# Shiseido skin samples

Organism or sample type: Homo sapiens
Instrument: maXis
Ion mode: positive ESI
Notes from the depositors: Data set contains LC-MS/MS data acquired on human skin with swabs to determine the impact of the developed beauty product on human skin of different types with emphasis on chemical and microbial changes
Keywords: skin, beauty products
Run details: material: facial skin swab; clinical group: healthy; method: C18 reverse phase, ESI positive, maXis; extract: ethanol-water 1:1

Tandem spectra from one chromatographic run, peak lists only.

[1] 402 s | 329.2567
327.3802=35 312.2706=11 311.2570=36 256.2402=5 255.2321=16 245.2100=6 238.2276=11 237.2215=100 221.2140=4 219.2084=55
149.1284=18 135.1153=9 121.1001=15 112.1202=4 111.0832=5 109.0690=4 103.0357=8 99.0821=4

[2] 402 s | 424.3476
422.2996=18 408.1952=19 407.3380=100 387.2080=15 383.1939=19 381.1920=18 364.3164=16 349.1270=27 331.2151=18 320.8784=20
314.2206=18 298.2531=25 297.2364=19 164.1098=18 162.0241=30 147.1179=16 131.0903=25 117.0990=21

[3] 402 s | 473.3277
471.3395=75 453.3393=64 450.1443=66 430.2262=51 348.7353=49 333.1952=59 319.1207=49 317.2003=51 309.2377=57 233.1823=52
197.0439=47 189.1255=60 177.1661=58 176.1356=89 175.1243=61 137.1076=100 131.0031=53 99.0878=59

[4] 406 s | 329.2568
312.2599=9 311.2572=41 255.2334=17 238.2244=17 237.2198=100 220.2165=10 219.2100=73 181.1588=7 149.1310=9 135.1147=22
123.1152=17 121.1008=34 109.0993=9 107.0828=6 103.0392=7 97.0998=8 97.0654=7 95.0826=9

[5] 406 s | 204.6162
201.9642=8 193.1107=30 187.0440=42 167.0218=71 166.9827=35 165.1623=41 149.0125=100 136.1214=19 131.0021=58 112.9920=28
86.9721=38

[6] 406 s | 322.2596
318.2023=77 311.1895=80 306.2409=100 251.1364=49 177.1321=71 155.1420=95 139.1171=74

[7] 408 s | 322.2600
306.8979=21 305.2647=100 304.8690=42 269.2211=68 263.1653=56 255.8791=44 222.8548=16 220.0529=76 179.1065=50

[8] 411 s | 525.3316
523.3390=5 522.8330=10 522.3410=12 510.4153=6 509.4028=22 505.3366=5 447.2920=11 389.2440=8 341.2213=5 328.2056=17
327.2008=100 239.1526=5 177.1141=11 175.1310=8 133.0853=28 117.0913=8 89.0627=5 81.0290=5

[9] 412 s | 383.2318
381.3133=24 381.2635=24 371.2104=37 338.3348=29 319.1584=31 303.2974=72 298.1656=40 286.9675=33 263.0537=35 259.1325=38
206.1159=46 187.0336=65 123.1192=33 115.0828=42 107.1011=11 107.0661=100 97.0929=50

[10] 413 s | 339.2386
337.2272=48 337.1086=100 317.2154=63 315.1836=69 301.2487=32 297.1858=88 296.2880=65 261.0939=76 217.0382=59 200.2369=77
189.1080=62 161.0628=32

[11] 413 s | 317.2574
307.8895=39 307.1592=23 300.2690=24 299.2551=100 297.1645=16 286.1686=22 273.1110=25 239.0944=13 227.7792=21 226.2255=17
226.0984=18 225.2197=75 163.0123=29 123.1146=37 113.1320=27 83.0756=18

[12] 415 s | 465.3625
462.7629=3 451.3560=3 449.2697=4 414.2556=4 403.2686=14 387.2556=3 369.2950=7 359.2523=6 319.1545=3 315.2213=7
289.2050=6 284.1761=22 283.1754=100 271.1920=11 253.1852=4 239.1463=9 177.1164=7 133.0842=16

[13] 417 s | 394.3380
384.2236=5 378.3319=11 377.3555=6 377.3215=42 351.1786=6 322.6696=5 302.2746=5 271.0775=4 258.2516=6 195.1215=100
134.0859=4 133.0881=13 89.0583=13

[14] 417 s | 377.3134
377.3115=18 370.7138=8 321.2038=9 315.2116=9 306.8996=13 302.2740=9 301.2664=7 229.1603=11 211.1537=7 197.1284=7
196.9635=5 196.1233=6 195.1222=100 151.0935=17 135.0860=12 133.0836=23 89.0565=5

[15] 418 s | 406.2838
142.0331=7 141.0369=4 140.0367=100

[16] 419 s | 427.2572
411.3753=5 407.2861=5 379.1712=5 348.3209=10 347.3165=65 325.3294=8 324.3268=11 162.0191=100 155.1827=5 152.0968=5
151.1204=4 151.0956=35 142.0331=5 133.0823=5 129.0517=5 107.0682=6 90.0628=5 89.0572=5

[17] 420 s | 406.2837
142.0332=6 141.0378=3 140.0369=100

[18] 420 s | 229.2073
204.0977=18 201.1223=69 188.0549=75 187.1673=31 186.9771=96 177.1491=51 145.1184=66 137.1296=82 136.1199=91 125.0939=75
103.0728=83 83.0866=100 81.0700=79

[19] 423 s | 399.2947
397.2804=14 383.3394=16 379.0063=15 358.1353=12 314.1286=20 311.2990=28 296.1267=12 268.0919=25 266.0780=23 252.0617=16
240.1049=41 239.0511=13 226.0813=19 212.0675=14 168.0332=16 150.0234=17 149.0229=100 130.0579=15

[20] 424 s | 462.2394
460.3008=6 446.4932=3 446.2497=3 445.2466=25 444.3679=3 444.2458=100 428.2631=4 324.3230=7 140.0366=4

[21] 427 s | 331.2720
314.7757=5 314.2743=19 313.2715=100 313.1359=11 312.2600=8 293.0735=22 275.2370=16 258.2511=13 255.2346=3 239.2328=45
237.1522=4 221.2248=36 149.0596=13 131.0867=18 123.1228=16 83.1044=20 83.0802=15

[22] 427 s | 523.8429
515.8469=62 506.8036=38 502.2837=33 481.2323=33 417.2392=37 407.3407=46 301.2781=32 283.1715=65 280.0536=42 254.1452=46
221.1368=85 199.1494=38 189.0435=41 169.2010=34 161.0607=64 159.1152=35 159.1036=35 133.0834=100

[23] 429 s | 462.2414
460.3001=100 446.2434=5 445.2500=12 444.2440=51 133.0916=7

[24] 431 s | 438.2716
436.4405=44 436.3421=41 435.8114=45 427.8073=39 427.2993=100 418.3314=41 414.2681=38 371.8412=37 339.1807=37 329.6804=46
315.2192=48 302.1568=35 299.1350=43 240.1190=43 239.1488=40 205.2016=39 178.1155=53 133.0831=71

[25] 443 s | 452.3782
450.2621=37 437.3669=7 436.3683=36 435.4126=6 435.3658=100 396.3389=4 360.9832=4 352.3671=4 312.2916=5 311.2937=5
309.2915=5 251.0883=6 240.1483=6 239.1466=11 176.7964=7 142.9407=4 133.0862=27 127.1486=5

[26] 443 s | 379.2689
377.3164=6 365.3465=13 362.3048=26 361.2950=29 345.2138=33 317.1526=39 271.1981=30 265.2580=40 178.9017=38 121.0285=32
87.0450=100

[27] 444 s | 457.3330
455.3301=100 454.7715=45 427.3010=72 402.2450=39 389.2623=41 361.3100=37 355.1503=43 354.7926=40 325.2700=45 309.2759=39
297.2822=52 263.0820=70 255.1282=58 215.0223=36 201.1650=37 190.1268=39 179.1761=39 169.0423=35

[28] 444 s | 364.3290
362.3089=10 361.7115=10 348.3155=15 347.3183=92 345.2984=12 332.1426=5 321.1964=10 309.2107=9 285.2796=10 283.1783=13
257.8043=14 228.2390=10 170.2098=9 158.0071=12 151.0963=100 133.0818=12 107.0671=7 89.0567=12

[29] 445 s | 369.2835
367.3362=9 367.2822=100 309.2207=6 265.1641=6 207.1106=10

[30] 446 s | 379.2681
377.2967=83 339.2204=88 338.1733=100 330.7663=23 319.2348=80 138.1321=81

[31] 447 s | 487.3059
485.3789=41 485.2965=39 484.8246=55 429.2837=48 416.2510=44 312.3008=42 311.3197=56 311.2940=44 241.1446=40 234.1317=48
231.1602=41 167.0927=38 158.1253=56 157.1243=100 113.0686=43 111.1213=41 99.0779=57 81.0306=81

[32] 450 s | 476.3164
429.2791=25 371.2426=30 349.2580=20 311.2915=13 295.1910=13 291.2129=31 234.1757=13 233.1709=47 216.1639=21 215.1639=23
177.1447=16 175.1301=44 158.1246=21 157.1216=100 117.0900=85 115.0724=32 99.0807=33 81.0302=20

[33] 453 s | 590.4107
483.3609=13 465.3452=14 349.2598=15 291.2113=22 289.1987=16 262.1971=17 251.1855=14 233.1737=39 215.1645=14 176.1399=12
175.1326=100 157.1211=14 137.1068=16 133.0834=15 117.0890=84 115.0744=41 99.0793=29 87.0421=13

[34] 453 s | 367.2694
349.1828=71 330.8995=78 283.1575=88 99.0626=100

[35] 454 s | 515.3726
513.3706=100 507.4930=16 504.2507=14 495.2254=25 453.3241=20 367.2152=17 330.2675=18 311.3001=24 309.2492=16 307.1106=15
256.2688=15 249.1395=20 195.1143=14 190.0038=14 189.1874=22 189.0421=16 177.1095=18 121.0946=18

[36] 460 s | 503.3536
429.2934=11 411.2731=8 407.3038=9 372.2460=7 371.2391=10 349.2599=8 291.2167=10 273.2045=13 234.1759=8 233.1758=34
215.1632=28 175.1335=50 157.1213=100 117.0900=67 115.0751=26 101.0932=8 99.0792=49 81.0300=11

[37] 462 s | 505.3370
487.3116=12 430.2715=11 429.2840=22 371.2381=24 353.2249=11 273.2078=25 234.1721=13 233.1745=49 215.1641=16 175.1302=28
157.1206=100 133.0861=14 118.0941=13 117.0917=32 115.0714=12 101.0931=15 99.0782=40 81.0283=24

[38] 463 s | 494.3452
492.2931=19 491.3354=32 491.2982=18 373.1712=19 371.2250=19 351.1935=20 321.1874=21 283.1682=23 178.1143=29 177.1602=30
177.1086=19 175.1336=100 161.0947=20 117.0910=48 113.1321=25 99.0777=52 96.9203=19 93.0666=18

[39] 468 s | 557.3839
555.3842=100 555.2740=18 555.2335=19 554.3912=19 373.2004=19 368.7995=18 323.1618=21 313.2706=18 266.1156=21 240.9191=20
225.1146=20 181.1051=24 173.0816=25 158.1262=31 155.1782=19 136.0740=22 133.0890=24 117.0891=18

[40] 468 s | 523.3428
521.4025=19 508.4321=22 507.4233=100 507.2865=21 459.4011=20 439.8177=17 330.2967=20 307.2060=17 285.2785=27 239.2077=19
233.1697=25 177.0051=20 176.1345=17 175.1284=22 157.1228=35 117.0895=55 99.1174=20 95.0471=21

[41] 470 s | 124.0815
124.0865=100 124.0363=10 123.0965=6

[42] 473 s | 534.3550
429.2839=7 353.2281=7 331.2484=8 291.2157=21 273.2038=7 264.1796=9 251.1841=7 233.1757=31 216.1685=7 215.1631=28
206.1377=9 175.1313=30 158.1261=6 157.1215=100 117.0906=45 115.0759=12 99.0791=51 81.0290=18

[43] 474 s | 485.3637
483.3672=100 482.3665=28 465.3344=12 451.3013=14 412.3015=22 348.2479=23 333.0393=15 325.2971=16 311.2708=14 294.9381=19
257.1367=11 244.1608=16 242.8441=10 191.1026=18 175.1327=19 117.1059=31 117.0840=15 97.0998=23

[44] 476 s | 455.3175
453.7740=74 431.2450=46 421.2962=100 413.1693=64 395.3651=62 389.2370=24 376.3376=54 343.3043=50 342.7702=26 315.9570=9
304.1121=45 184.0710=42 137.0948=84

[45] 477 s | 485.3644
483.3633=100 482.3408=16 476.3223=18 466.8239=19 437.7765=13 437.2359=13 436.8436=16 389.3628=19 377.2119=14 315.1735=15
311.2441=13 212.1233=21 209.0820=14 208.0576=12 176.1324=13 173.0771=16 163.0978=12 133.0854=19

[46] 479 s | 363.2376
361.2381=37 359.4235=8 347.0013=7 345.1599=19 338.8368=19 300.8767=15 251.1250=100 158.9664=30 123.0816=34

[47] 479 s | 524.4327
522.5945=21 521.4250=22 508.4247=41 507.4202=100 504.2679=22 496.8351=23 491.4291=23 475.7466=28 418.3523=26 329.3018=21
311.2941=56 309.2686=40 285.2761=26 266.0267=22 252.1487=25 162.9747=35 146.0672=29 97.1016=35

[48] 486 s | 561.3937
485.3785=23 427.2646=27 411.3592=21 398.3198=22 371.2287=21 356.9053=26 355.2448=22 291.2174=42 233.2020=29 233.1748=66
215.1611=22 175.1316=33 157.1241=100 133.0857=28 117.0926=46 115.0703=28 101.0926=42 97.0703=32

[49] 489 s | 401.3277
399.3051=52 399.2371=67 384.3210=73 383.3328=100 365.3260=48 325.2712=57 301.1397=32 297.2037=52 275.0922=54 247.2316=43
245.2218=41 213.1647=46 201.1584=34 192.1967=34 191.1421=45 175.1142=58 161.1308=53 149.0931=42

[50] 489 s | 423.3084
421.3280=38 417.4566=13 398.1982=53 395.2377=100 389.2527=13 342.2881=77 288.9185=51 278.9194=13 256.2152=56 255.8435=13
245.2241=59 207.0871=40 176.9877=82 173.0113=51 171.0357=52 146.9922=42 119.0009=13 116.9825=50

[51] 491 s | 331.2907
329.2808=68 329.2181=34 308.9031=58 306.8850=44 287.1634=40 272.8558=45 266.8237=37 223.0571=60 219.8618=53 189.1015=82
163.1123=43 162.9100=38 149.0602=76 113.0165=86 107.0565=78 100.0665=53 99.0645=100 95.0152=84

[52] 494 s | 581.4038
541.3921=9 349.2624=19 325.3425=9 321.1224=9 291.2157=22 234.1767=20 233.1767=56 195.1558=12 175.1324=100 173.1106=13
159.1334=14 158.1246=16 157.1212=77 119.0956=9 117.0900=99 115.0759=24 99.0802=68 87.0435=10

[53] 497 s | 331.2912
329.2088=52 313.2875=100 308.8924=71 303.8199=82 302.8509=42 289.2637=39 285.2309=53 284.8094=52 271.1324=49 177.1356=45
165.0921=44 149.0601=36 147.0865=61 139.0796=52 131.0899=75 97.1001=69 95.0163=65 81.0008=65

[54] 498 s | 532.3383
525.3947=51 525.2911=41 521.9963=45 521.8621=68 521.3589=73 469.3962=68 425.3069=40 351.2955=66 331.1842=49 300.8924=56
291.2075=38 289.1516=59 261.9363=65 255.2354=68 233.1803=100 226.2193=50 184.8879=74 125.1303=35

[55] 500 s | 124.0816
97.0751=100 96.0556=58

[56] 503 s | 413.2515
411.3594=45 411.2303=100 401.2247=17 395.3610=51 394.7952=58 393.7897=48 374.8904=65 366.3793=52 323.2737=61 320.0712=68
240.0278=81 205.9134=18 177.1672=100 159.1146=70

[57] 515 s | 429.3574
426.3605=51 412.8019=46 411.3403=50 402.7530=71 390.7852=74 326.2072=66 324.8928=96 313.2581=81 311.2857=74 253.1912=70
243.1745=90 241.1762=78 236.2389=45 201.1249=100 189.0032=55 187.1473=87 175.1144=56 125.0580=86

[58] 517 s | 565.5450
491.0720=7 471.3136=7 327.3344=23 312.3209=7 311.3213=27 310.3104=100 309.3214=15 299.3065=15 284.2858=9 283.2835=23
283.1623=7 282.2798=89 281.2945=39 207.0154=6 197.2297=8 197.0739=8 175.0885=8 173.1530=14

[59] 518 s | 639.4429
639.4350=36 637.4332=53 637.1754=100 511.3235=39 437.2299=37 436.5368=42 336.1390=35 329.2490=37 300.8337=41 290.1914=38
284.8113=35 234.1780=37 175.1281=54 173.1165=38 157.1196=70 156.0779=37 117.0907=52 99.0811=59

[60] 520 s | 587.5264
513.3117=89 427.3474=65 397.0107=74 389.2124=55 361.2995=55 353.0978=72 337.1624=63 310.3000=59 263.1564=66 251.8587=55
227.1989=86 223.1052=68 192.0769=72 191.0893=68 177.1214=81 175.1345=100 160.9966=62 125.0746=85

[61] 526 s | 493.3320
491.4300=12 487.7776=5 329.1518=5 328.2872=3 328.2512=22 327.2515=100 325.8440=8 300.8682=7 196.8722=13 127.1138=15

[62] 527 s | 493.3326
477.4062=50 465.7838=57 450.7457=80 400.8383=54 387.2422=64 373.1927=55 365.0301=37 353.1673=61 337.1021=51 329.1748=40
327.8711=70 324.1178=42 305.9173=44 240.1527=44 167.1051=74 158.9617=69 126.0265=100 117.0878=77

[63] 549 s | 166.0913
149.0777=22 125.0820=20 125.0687=22 124.0847=100

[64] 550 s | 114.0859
102.2881=100

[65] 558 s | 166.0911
124.0870=100 120.0793=18 105.0730=45

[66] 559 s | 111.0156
99.5096=100

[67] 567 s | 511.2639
509.4324=9 499.3531=5 495.3811=5 470.3771=5 469.3586=4 465.7961=5 450.2729=15 381.7935=9 344.8246=7 318.7958=8
284.8468=5 267.1575=6 262.2462=6 235.0651=4 160.9507=21 144.9304=4 142.9362=100

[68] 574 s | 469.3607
450.4395=21 406.9649=61 379.1252=60 328.8338=21 320.1221=75 300.8605=72 217.0610=100

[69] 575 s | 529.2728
527.2688=8 516.9942=8 512.2792=13 511.3721=6 511.2877=26 508.9144=5 487.3737=7 272.9782=10 255.1493=8 198.0834=6
194.1628=7 175.1312=11 161.1571=7 161.0623=7 158.9590=8 158.9106=20 142.9376=100 90.9746=8

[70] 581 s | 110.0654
110.0718=100 109.0701=29

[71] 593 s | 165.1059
149.0683=41 148.0826=71 147.0896=68 125.0805=86 124.0856=53 124.0344=57 122.0732=100

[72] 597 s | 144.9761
131.9603=4 121.9650=100 103.9544=11

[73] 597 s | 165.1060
163.1220=64 149.0849=100 148.0870=99 137.1075=80 125.0864=75 124.0826=59 124.0629=56 110.0718=89 96.0683=69

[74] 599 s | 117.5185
115.9630=75 114.9537=87 110.9773=12 100.0207=70 98.9540=100
